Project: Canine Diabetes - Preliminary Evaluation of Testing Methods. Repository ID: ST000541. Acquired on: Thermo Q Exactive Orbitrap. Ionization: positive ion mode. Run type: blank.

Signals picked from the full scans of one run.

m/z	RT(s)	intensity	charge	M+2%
405.2624	948	2.8e5	1	-
84.0575	948	1.0e5	-	-
255.6446	948	8.1e4	-	-
109.1014	948	7.9e4	-	-
331.2833	948	6.8e4	-	-
70.9909	948	2.0e5	-	-
103.0864	949	2.3e5	-	-
113.0704	949	2.1e5	-	-
87.0916	949	1.0e5	-	-
89.0081	949	3.8e5	-	-
93.5030	950	1.0e5	-	-
126.1025	950	1.6e5	-	-
89.0081	950	4.2e5	-	-
92.0063	950	1.4e5	-	-
91.0084	951	4.1e5	-	-
81.5204	951	3.0e5	-	-
89.0081	951	4.0e5	-	-
99.0552	951	5.6e5	-	-
126.1025	951	4.3e5	-	-
140.0816	951	3.7e5	-	-
81.0447	951	3.6e5	-	-
122.0710	951	3.4e5	-	-
111.0912	951	3.2e5	-	-
74.0600	951	3.2e5	-	-
128.0818	951	2.9e5	-	-
87.0553	951	2.7e5	-	-
112.0865	951	2.2e5	-	-
87.0916	951	1.9e5	-	-
153.1132	951	1.6e5	-	-
101.0344	951	1.6e5	-	-
115.0862	951	1.5e5	-	-
142.0974	951	1.5e5	-	-
163.0974	951	1.5e5	-	-
151.0972	951	1.3e5	-	-
123.0796	951	1.2e5	-	-
149.0819	951	1.1e5	-	-
131.0815	951	1.1e5	-	-
156.0763	951	1.0e5	-	-
84.0575	951	1.0e5	-	-
99.0917	951	1.0e5	-	-
115.0502	951	9.3e4	-	-
130.0972	951	8.6e4	-	-
165.9826	951	8.3e4	-	-
126.0660	951	7.5e4	-	-
76.0393	951	7.0e4	-	-
131.5749	951	7.8e4	-	-
110.8967	952	7.7e4	-	-
111.1425	952	1.0e5	-	-
70.9910	952	2.0e5	-	-
89.0081	952	4.6e5	-	-
81.5203	952	3.0e5	-	-
140.0817	953	1.8e5	-	-
111.0508	953	3.5e5	-	-
84.0576	953	9.7e4	-	-
89.0081	954	3.9e5	-	-
85.0759	954	3.6e5	-	-
91.0083	954	3.4e5	-	-
92.0062	954	1.3e5	-	-
85.0759	955	3.0e5	-	-
256.2991	955	1.3e5	-	-
102.0659	956	8.0e4	-	-
258.9107	956	1.2e5	-	-
89.0081	956	3.9e5	-	-
113.0704	956	2.0e5	-	-
84.0575	956	1.0e5	-	-
128.0818	956	9.6e4	-	-
114.5180	956	1.1e5	-	-
399.2134	956	7.0e4	-	-
93.5030	956	7.5e4	-	-
437.2305	957	7.3e4	-	-
92.5031	957	3.2e5	-	-
91.0084	958	3.7e5	-	-
81.5204	958	2.9e5	-	-
84.0573	958	8.9e4	-	-
101.0598	958	8.6e4	-	-
90.0082	958	8.1e4	-	-
113.0705	958	4.4e5	-	-
128.1180	958	3.5e5	-	-
126.1025	958	3.0e5	-	-
140.0816	958	2.6e5	-	-
122.0710	958	2.4e5	-	-
91.0055	958	1.6e5	-	-
112.0865	958	1.5e5	-	-
128.0818	958	1.4e5	-	-
123.0798	958	1.3e5	-	-
142.0974	958	1.0e5	-	-
153.1133	958	9.2e4	-	-
130.0972	958	8.8e4	-	-
111.1425	958	7.2e4	-	-
103.0864	958	3.1e5	-	-
207.0172	958	1.2e5	-	-
92.5031	959	2.8e5	-	-
161.9802	959	7.5e4	-	-
92.0064	959	1.5e5	-	-
453.2419	959	1.3e5	-	-
111.0660	959	7.0e4	-	-
103.0864	960	2.9e5	-	-
89.0081	960	4.3e5	-	-
140.0816	960	1.6e5	-	-
128.1181	960	1.5e5	-	-
111.9867	960	1.3e5	-	-
101.0598	960	8.4e4	-	-
131.4941	960	7.7e4	-	-
257.2662	960	2.2e5	-	-
78.9987	961	1.0e5	-	-
114.5181	961	7.1e4	-	-
332.2781	961	1.5e5	1	-
84.0576	961	1.1e5	-	-
337.2339	962	2.8e5	1	-
140.0817	962	1.3e5	-	-
92.0063	962	1.1e5	-	-
84.0575	962	1.0e5	-	-
128.1181	962	2.2e5	-	-
126.1026	962	2.0e5	-	-
153.1133	962	7.1e4	-	-
102.0659	962	9.6e4	-	-
92.0063	963	1.1e5	-	-
255.6446	963	4.2e5	-	-
101.0598	963	9.6e4	-	-
88.5089	963	7.4e4	-	-
84.0575	963	9.1e4	-	-
236.1290	963	7.5e4	-	-
256.1462	964	1.2e5	-	-
234.1318	964	6.9e4	-	-
89.0081	964	4.6e5	-	-
113.0704	964	2.7e5	-	-
87.0916	964	2.3e5	-	-
331.2832	964	2.1e5	-	-
235.1313	964	2.0e5	2	-
256.6422	964	1.7e5	2	-
313.2727	964	1.5e5	-	-
255.2311	964	1.2e5	-	-
140.0817	964	1.1e5	-	-
101.0344	964	1.0e5	-	-
91.0054	964	1.2e5	-	-
84.0575	964	1.1e5	-	-
103.0865	965	4.8e5	-	-
99.0552	965	4.7e5	-	-
70.9910	965	2.1e5	-	-
126.1026	965	1.8e5	-	-
99.0916	965	9.2e4	-	-
424.3042	965	7.1e4	-	-
89.0081	965	4.2e5	-	-
282.2783	966	2.8e5	1	-
128.1181	966	2.5e5	-	-
389.2674	966	2.1e5	1	-
110.9890	966	3.4e5	-	-
429.2603	966	1.4e5	-	-
110.8971	966	7.3e4	-	-
84.0576	966	1.1e5	-	-
111.1423	966	7.0e4	-	-
91.0084	966	4.1e5	-	-
112.0485	966	1.5e5	-	-
91.0054	966	1.3e5	-	-
103.0864	967	1.9e5	-	-
89.0081	967	4.3e5	-	-
91.0083	967	3.5e5	-	-
92.0063	967	1.4e5	-	-
102.0659	968	1.1e5	-	-
121.0152	968	1.0e5	-	-
84.0575	968	1.0e5	-	-
422.2891	968	1.7e5	-	-
127.1115	968	5.0e5	1	-
427.2446	968	1.9e5	1	-
131.5751	968	7.4e4	-	-
81.5204	969	2.9e5	-	-
113.0705	969	4.0e5	-	-
256.9151	969	2.8e5	-	-
128.0819	969	9.1e4	-	-
92.0038	969	6.6e4	-	-
111.9871	970	1.2e5	-	-
156.5998	970	7.5e4	-	-
228.2680	970	6.6e4	-	-
84.0575	970	9.6e4	-	-
93.5030	970	8.9e4	-	-
111.0535	970	2.0e5	-	-
452.2392	971	4.0e5	-	-
113.0704	971	2.5e5	-	-
142.0974	971	7.3e4	-	-
103.0864	971	3.8e5	-	-
87.0916	971	1.3e5	-	-
128.0818	971	1.3e5	-	-
112.0864	971	1.1e5	-	-
84.0574	971	9.1e4	-	-
113.0705	972	5.5e5	-	-
128.1180	972	4.1e5	-	-
126.1025	972	3.4e5	-	-
140.0816	972	2.8e5	-	-
128.0818	972	1.7e5	-	-
112.0864	972	1.4e5	-	-
153.1133	972	1.1e5	-	-
142.0974	972	1.0e5	-	-
126.0659	972	9.1e4	-	-
130.0972	972	8.3e4	-	-
138.0659	972	7.5e4	-	-
115.0501	972	7.2e4	-	-
92.0064	972	1.4e5	-	-
98.9608	972	7.7e4	-	-
70.9910	973	1.8e5	-	-
81.5204	973	2.9e5	-	-
